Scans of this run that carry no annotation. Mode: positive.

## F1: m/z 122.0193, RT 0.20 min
122.0192[100%]
97.0076[23%]
84.9600[10%]
78.9972[6%]
99.0032[5%]
116.9662[4%]
60.9869[1%]
104.0086[1%]
95.0495[1%]
80.9451[1%]

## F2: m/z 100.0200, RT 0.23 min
82.0139[100%]
58.9982[78%]
77.0085[51%]
95.0189[9%]
83.0144[5%]
59.9990[4%]

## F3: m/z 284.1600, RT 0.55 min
284.1588[100%]
238.1549[71%]
110.0711[46%]
84.0809[29%]
70.0655[17%]
267.1339[16%]
72.0812[13%]
95.0606[10%]
101.0597[10%]
156.0762[8%]
126.0550[6%]
130.0862[6%]
223.1451[5%]
58.0656[5%]
122.0603[5%]
266.1029[4%]
86.0964[4%]
98.0598[4%]

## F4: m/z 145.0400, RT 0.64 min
122.0192[100%]
84.9598[31%]
121.9661[18%]
116.0494[9%]
97.0076[9%]
126.0373[5%]
113.0293[4%]

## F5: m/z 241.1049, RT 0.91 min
241.1035[100%]
144.0806[14%]
98.0602[10%]
162.0550[10%]
84.0810[9%]
90.0627[9%]
70.0652[8%]
82.0652[7%]
89.0601[7%]

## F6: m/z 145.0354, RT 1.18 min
122.0193[100%]
84.9598[27%]
121.9662[12%]
97.0077[11%]
102.9705[6%]

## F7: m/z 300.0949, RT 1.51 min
300.0954[100%]
253.1743[12%]
110.0705[9%]
70.0654[7%]
142.9702[7%]
104.8840[7%]
88.1201[7%]
110.0451[7%]
129.1198[6%]
103.0585[6%]
66.9790[5%]

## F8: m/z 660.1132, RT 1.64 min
264.0179[100%]
453.0607[82%]
282.0285[78%]
238.0389[5%]
246.0071[5%]
265.0205[5%]
471.0722[4%]
454.0635[4%]

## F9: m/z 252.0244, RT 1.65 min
252.0244[100%]
233.0921[29%]
207.0766[19%]
208.0802[7%]
86.0963[6%]
226.0448[5%]
213.1419[5%]

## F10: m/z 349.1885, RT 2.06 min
303.1813[100%]
349.1855[95%]
288.1721[9%]
136.0619[7%]
257.0477[7%]
253.1518[7%]

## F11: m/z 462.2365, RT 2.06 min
462.2366[100%]
444.2244[28%]
70.0654[11%]
157.7993[7%]
240.1642[7%]
68.0841[7%]
441.3604[7%]
273.7293[6%]

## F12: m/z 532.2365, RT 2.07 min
532.2361[100%]
308.1460[68%]
326.1574[12%]
235.9686[5%]
207.7568[5%]
101.8765[5%]
115.0338[5%]
70.0657[5%]
112.0255[5%]

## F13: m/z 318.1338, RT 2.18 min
300.1223[100%]
318.1312[57%]
84.0809[23%]
132.0291[23%]
152.0706[16%]
301.1273[9%]
86.0237[8%]
70.0654[7%]
272.1263[7%]
277.1306[7%]
130.0862[5%]
294.3399[5%]
220.0986[5%]
280.0313[4%]

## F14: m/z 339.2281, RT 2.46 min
339.2315[100%]
276.1955[97%]
84.0809[52%]
321.2172[27%]
130.0863[15%]
238.1442[13%]
258.1859[13%]
275.2112[12%]
70.0655[12%]
210.1493[11%]
220.1335[11%]
162.0575[11%]
114.0549[10%]
124.0396[6%]
192.1376[5%]
101.0598[5%]
277.1969[5%]
222.1123[5%]

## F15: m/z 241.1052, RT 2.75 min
241.1045[100%]
84.0811[17%]
125.0961[9%]
70.0656[8%]
87.1030[7%]
57.9642[6%]
56.9657[6%]

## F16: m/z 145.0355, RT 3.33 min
122.0192[100%]
84.9598[16%]
121.9661[8%]
97.0077[8%]
117.0699[7%]
105.0702[5%]

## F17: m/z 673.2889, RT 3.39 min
344.1729[100%]
361.1157[68%]
343.1663[42%]
204.0634[41%]
205.0709[38%]
641.2574[33%]
673.2842[30%]
329.1488[29%]
501.1864[26%]
163.0604[24%]
393.1442[15%]
228.0640[13%]
319.1052[13%]
317.1273[12%]
227.0563[9%]
362.1224[9%]
345.1778[9%]
345.1403[6%]

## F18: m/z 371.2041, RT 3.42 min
371.2027[100%]
84.0809[8%]
81.0699[6%]
353.2481[5%]
211.1483[5%]
107.0857[5%]
95.0857[4%]
91.0539[4%]
131.0858[4%]
109.1013[4%]
270.1979[4%]
83.0857[3%]
215.7490[3%]
99.0800[3%]
107.0494[3%]
121.0634[3%]
182.8393[3%]
70.0653[3%]

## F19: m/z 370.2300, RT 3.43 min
370.2275[100%]
84.0808[5%]
351.2150[3%]
70.0655[2%]
93.0699[2%]
95.0855[2%]
110.0714[2%]
213.1678[1%]
119.0853[1%]
251.9231[1%]

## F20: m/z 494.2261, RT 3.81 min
202.0838[100%]
494.2252[70%]
184.0734[18%]
369.1432[5%]
104.1069[5%]
70.0654[5%]
203.0872[4%]
147.0660[4%]
325.1524[4%]

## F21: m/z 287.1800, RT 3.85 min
270.1489[100%]
228.1388[14%]
214.1593[7%]
243.1848[6%]
200.1431[6%]
271.1519[5%]
226.1592[5%]

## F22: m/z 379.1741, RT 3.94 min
379.1714[100%]
84.0809[9%]
81.0703[9%]
105.0696[6%]
360.2230[6%]
370.2088[5%]
95.0855[5%]
110.0709[5%]
69.0703[5%]
107.0856[5%]
70.0656[5%]
79.0545[4%]
241.2972[4%]
221.2823[4%]
204.9146[4%]
197.1311[4%]
143.1635[4%]

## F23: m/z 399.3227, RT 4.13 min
95.0857[100%]
381.3137[69%]
81.0702[66%]
69.0702[64%]
105.0697[64%]
84.0809[64%]
121.1010[63%]
109.1014[63%]
70.0656[60%]
147.1171[53%]
159.1160[53%]
91.9094[50%]
331.0739[48%]
100.0174[46%]
55.0546[46%]
133.1004[45%]
382.2063[45%]
131.0858[44%]

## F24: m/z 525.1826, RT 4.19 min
445.2256[100%]
427.2153[76%]
525.1812[23%]
409.2067[15%]
428.2194[6%]
363.2511[5%]
463.2269[5%]
446.2301[4%]
134.0451[4%]

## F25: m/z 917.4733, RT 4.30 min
527.1984[100%]
429.2310[47%]
411.2207[40%]
447.2432[30%]
528.1993[9%]
355.2657[9%]
393.2114[8%]
373.2731[8%]
374.2794[7%]
465.2534[7%]
192.8563[6%]
691.8746[6%]
246.8163[5%]
196.0739[5%]

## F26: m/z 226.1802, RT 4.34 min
226.1822[100%]
180.1749[91%]
81.0700[52%]
163.1485[48%]
83.0857[40%]
95.0856[39%]
121.1011[37%]
145.1013[34%]
183.1175[31%]
107.0855[30%]
55.0549[28%]
93.0701[28%]
67.0546[27%]
69.0702[27%]
97.1011[17%]
126.0547[12%]
135.1171[11%]
181.1582[11%]

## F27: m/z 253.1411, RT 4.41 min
253.1408[100%]
171.1167[7%]
109.1012[6%]
119.0857[6%]
133.1006[5%]
107.0852[5%]
79.0544[4%]
81.0702[4%]
143.0856[4%]
189.0423[3%]
84.0806[3%]
108.8782[3%]
87.0134[3%]
55.0548[3%]

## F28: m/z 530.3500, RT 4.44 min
530.3549[100%]
156.0762[22%]
202.1438[14%]
236.1490[12%]
495.1622[8%]
133.1014[8%]
84.0809[7%]
280.8219[7%]
184.1336[7%]
173.1575[7%]
73.9687[6%]
116.0709[6%]
60.9572[6%]

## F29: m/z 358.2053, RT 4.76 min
335.1892[100%]
317.1784[45%]
353.1995[11%]
311.2790[9%]
336.1934[6%]
56.9652[5%]
95.0857[5%]

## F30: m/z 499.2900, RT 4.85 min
499.2838[100%]
95.0858[12%]
439.2675[8%]
171.1175[7%]
159.1164[7%]
93.0702[7%]
207.1256[6%]
222.1337[6%]

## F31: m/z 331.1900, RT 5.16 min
287.1984[100%]
331.1882[37%]
95.0856[9%]
283.2032[6%]
104.9381[6%]
75.8755[5%]
93.0699[5%]
238.8203[5%]
105.0703[5%]

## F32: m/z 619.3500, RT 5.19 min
230.0424[100%]
315.1682[33%]
202.0849[13%]
151.1119[6%]
197.8787[5%]
92.0335[5%]
106.0636[5%]
69.9769[5%]

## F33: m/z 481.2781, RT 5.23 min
203.0523[100%]
481.2740[88%]
126.0222[26%]
462.2666[15%]
319.2422[8%]
109.1014[7%]
463.2727[7%]
288.2037[6%]
270.1933[6%]
338.2523[6%]
209.1309[5%]
133.1009[5%]
337.2533[5%]
107.0856[5%]
145.1007[5%]
227.1447[4%]
321.3991[4%]
67.0548[4%]

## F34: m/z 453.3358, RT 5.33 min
109.1012[100%]
453.3401[98%]
95.0856[68%]
121.1013[51%]
203.1793[45%]
133.1011[42%]
107.0855[40%]
201.1641[40%]
147.1168[40%]
173.1328[39%]
135.1168[39%]
187.1482[37%]
161.1322[35%]
145.1012[34%]
81.0700[34%]
149.1326[32%]
119.0855[32%]
159.1170[31%]

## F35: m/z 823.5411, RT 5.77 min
449.2572[100%]
431.2465[64%]
413.2370[43%]
430.2384[9%]
395.2276[8%]
448.2463[6%]
432.2517[6%]
467.2719[6%]
727.9186[5%]
645.9069[5%]
513.2717[5%]
293.8474[5%]

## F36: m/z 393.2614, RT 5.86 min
393.2635[100%]
109.1013[17%]
107.0853[11%]
95.0856[11%]
182.9422[9%]
67.0544[8%]
188.7880[8%]
55.0547[7%]
199.9705[7%]

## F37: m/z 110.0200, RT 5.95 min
87.0041[100%]
77.9989[16%]
96.0093[9%]
67.0546[9%]
88.0043[5%]

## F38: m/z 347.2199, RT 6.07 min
347.2188[100%]
88.4803[9%]
89.2557[7%]
94.3395[7%]
147.8033[7%]
85.4866[6%]
53.5652[5%]

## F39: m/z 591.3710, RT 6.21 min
591.3718[100%]
277.0892[70%]
499.3245[9%]
457.4185[7%]
244.7907[6%]
66.0507[5%]
85.0922[5%]
65.0566[5%]

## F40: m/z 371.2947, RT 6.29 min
371.2969[100%]
149.0961[67%]
121.1011[36%]
81.0702[28%]
109.1013[26%]
201.1639[24%]
95.0857[15%]
135.1168[15%]
159.1169[13%]
147.1173[13%]
107.0855[12%]
133.1013[12%]
215.1802[12%]
93.0699[11%]
189.1633[11%]
235.1687[9%]
67.0548[9%]
161.1325[8%]

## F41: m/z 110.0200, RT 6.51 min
87.0041[100%]
77.9989[17%]
96.0093[9%]
67.0546[6%]

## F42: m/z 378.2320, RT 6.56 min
337.2045[100%]
319.1942[40%]
355.2154[37%]
243.0901[30%]
338.2084[9%]
261.1003[5%]

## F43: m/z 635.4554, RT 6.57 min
337.2054[100%]
355.2166[51%]
319.1960[28%]
243.0911[7%]
200.0322[7%]
595.9946[6%]
549.1690[6%]
75.0769[6%]
338.2054[6%]
522.4819[5%]

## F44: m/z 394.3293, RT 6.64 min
394.3293[100%]
335.1671[29%]
353.1765[9%]
126.0821[5%]
65.9514[5%]
189.0949[5%]
262.7682[5%]
110.1016[5%]
108.8824[4%]

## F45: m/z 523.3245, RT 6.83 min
523.3233[100%]
481.3296[34%]
184.0735[25%]
482.3353[11%]
455.3138[9%]
314.9229[6%]
392.2699[5%]
249.0317[5%]
357.3983[5%]

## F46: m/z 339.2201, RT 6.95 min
339.2215[100%]
321.2101[75%]

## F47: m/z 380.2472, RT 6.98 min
339.2209[100%]
357.2312[51%]
321.2100[49%]
340.2238[6%]
339.1851[6%]
338.1851[5%]

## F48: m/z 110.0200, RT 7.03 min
87.0041[100%]
77.9989[16%]
67.0546[10%]
96.0093[8%]
88.0041[4%]

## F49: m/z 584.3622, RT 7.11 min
561.3467[100%]
543.3370[19%]
562.3492[16%]
84.9599[7%]

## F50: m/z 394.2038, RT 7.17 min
371.1879[100%]
353.1775[45%]
351.1627[14%]
369.1749[6%]
123.0441[4%]

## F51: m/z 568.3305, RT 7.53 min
545.3136[100%]
517.3176[16%]
546.3228[10%]
563.3214[8%]
431.8271[8%]
258.2000[8%]
138.1087[8%]
353.4272[7%]
102.0860[7%]

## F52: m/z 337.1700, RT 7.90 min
189.0061[100%]
337.1700[57%]
174.9901[55%]
203.0219[39%]
185.0111[38%]
225.0429[28%]
199.0265[26%]
170.9950[26%]
169.0161[17%]
157.0158[15%]
239.0594[14%]
335.1523[14%]
334.1552[14%]
143.0009[14%]
181.0529[13%]
140.9848[12%]
201.0064[12%]
167.0375[11%]

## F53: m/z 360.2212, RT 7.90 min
319.1946[100%]
337.2055[76%]
320.1974[8%]

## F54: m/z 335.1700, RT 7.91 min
335.1667[100%]
333.1518[34%]
331.1354[6%]
237.0586[4%]
281.1442[3%]
224.2275[3%]
61.0625[3%]
87.9645[3%]

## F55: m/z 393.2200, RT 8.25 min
329.1771[100%]
347.1875[39%]
309.1514[29%]
307.1348[18%]
311.1652[16%]
327.1631[14%]
330.1798[12%]

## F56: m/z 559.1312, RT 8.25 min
559.1318[100%]
354.1354[5%]
404.8102[5%]
499.9590[5%]
292.0017[5%]
156.9528[5%]
153.8582[4%]
136.0581[4%]
59.9341[4%]

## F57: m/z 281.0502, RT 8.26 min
95.0856[100%]
229.1235[67%]
69.0703[62%]
105.0227[59%]
109.1007[59%]
254.0239[58%]
62.0001[58%]
53.9978[53%]

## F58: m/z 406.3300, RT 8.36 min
360.3238[100%]
406.3292[90%]
201.1635[15%]
361.3270[11%]
203.1799[9%]
187.1487[5%]
107.0857[4%]

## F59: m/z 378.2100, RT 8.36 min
337.1826[100%]
355.1938[81%]
335.1663[51%]
333.1487[15%]
336.1694[4%]

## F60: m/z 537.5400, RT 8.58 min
282.2788[100%]
299.3057[30%]
281.2951[26%]
232.7400[7%]

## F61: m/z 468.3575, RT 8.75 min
468.3578[100%]
186.0651[14%]
305.2811[11%]
195.9691[3%]
104.0399[3%]
270.9210[2%]

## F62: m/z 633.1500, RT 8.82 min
633.1505[100%]
91.0576[29%]
398.7878[5%]
287.0066[5%]
611.5774[5%]
359.0657[5%]
443.8274[5%]
326.2334[4%]
304.6732[4%]
139.9591[4%]
73.0471[4%]

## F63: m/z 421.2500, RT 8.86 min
357.2090[100%]
337.1826[30%]
375.2199[29%]
339.1979[24%]
335.1663[15%]
355.1925[15%]
358.2124[7%]
353.1786[4%]

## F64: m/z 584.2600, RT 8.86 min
299.1389[100%]
286.1312[32%]
227.1187[10%]
211.0871[5%]
271.1066[4%]

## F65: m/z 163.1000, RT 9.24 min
113.9638[100%]
163.0979[46%]
131.9745[40%]
72.9374[34%]
90.9479[16%]
122.0713[5%]

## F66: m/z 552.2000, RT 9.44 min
91.0574[100%]
355.0699[95%]
299.0610[82%]
285.0092[64%]
223.0635[57%]
225.0428[55%]
73.0470[51%]
239.0954[29%]
359.0294[27%]
371.1012[26%]
356.0699[14%]
167.0555[13%]
281.0507[10%]
429.0893[10%]
221.0847[10%]
300.0619[8%]
373.0818[8%]
227.0225[7%]

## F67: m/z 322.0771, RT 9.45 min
299.0613[100%]
283.0309[18%]
281.0513[12%]
300.0624[11%]
299.0947[4%]

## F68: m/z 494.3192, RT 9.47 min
365.1676[100%]
253.0424[69%]
309.1051[62%]
421.2330[31%]
57.0705[9%]
366.1736[6%]
254.0433[5%]
170.0629[5%]
119.9874[4%]
129.9747[4%]
161.8675[4%]
149.0638[4%]

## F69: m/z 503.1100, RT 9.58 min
299.0613[100%]
167.0555[44%]
149.0451[20%]
91.0574[19%]
73.0471[13%]
281.0514[12%]
300.0613[12%]
344.9771[11%]
415.0366[11%]
359.0285[10%]
239.0950[9%]
283.0296[9%]

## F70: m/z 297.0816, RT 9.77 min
233.8999[100%]
283.0304[43%]
203.0438[24%]
287.8005[23%]
267.7171[21%]
144.1122[21%]
62.0871[20%]
56.9224[16%]

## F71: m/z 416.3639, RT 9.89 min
151.0754[100%]
416.3654[68%]
191.1061[45%]
150.0681[19%]
177.0913[11%]
174.9016[5%]

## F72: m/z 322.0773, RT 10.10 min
299.0611[100%]
283.0301[16%]
300.0620[14%]
281.0511[14%]
266.9999[6%]

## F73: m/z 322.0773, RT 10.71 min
299.0611[100%]
283.0300[16%]
300.0629[11%]
281.0502[10%]

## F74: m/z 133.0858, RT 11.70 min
89.0598[100%]
89.0019[44%]
98.0076[10%]
62.9291[5%]
69.9641[4%]

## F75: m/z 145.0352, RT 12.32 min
122.0193[100%]
121.9661[34%]
84.9598[22%]
97.0076[8%]
62.9295[7%]

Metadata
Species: Mus musculus
MS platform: Q Exactive
Preparation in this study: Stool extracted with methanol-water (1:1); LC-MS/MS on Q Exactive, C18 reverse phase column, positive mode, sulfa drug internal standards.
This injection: latitude and longitude as deposited: 42.06 N, 87.67 W; time: pre sleep deprivation; strain: C57BL/6N; sleep: sleep deprivation; method: C18 reverse phase, positive mode, Q Exactive; treatment: MV; extract: methanol-water (1:1); material: stool
Study: ONR Primary - Stool
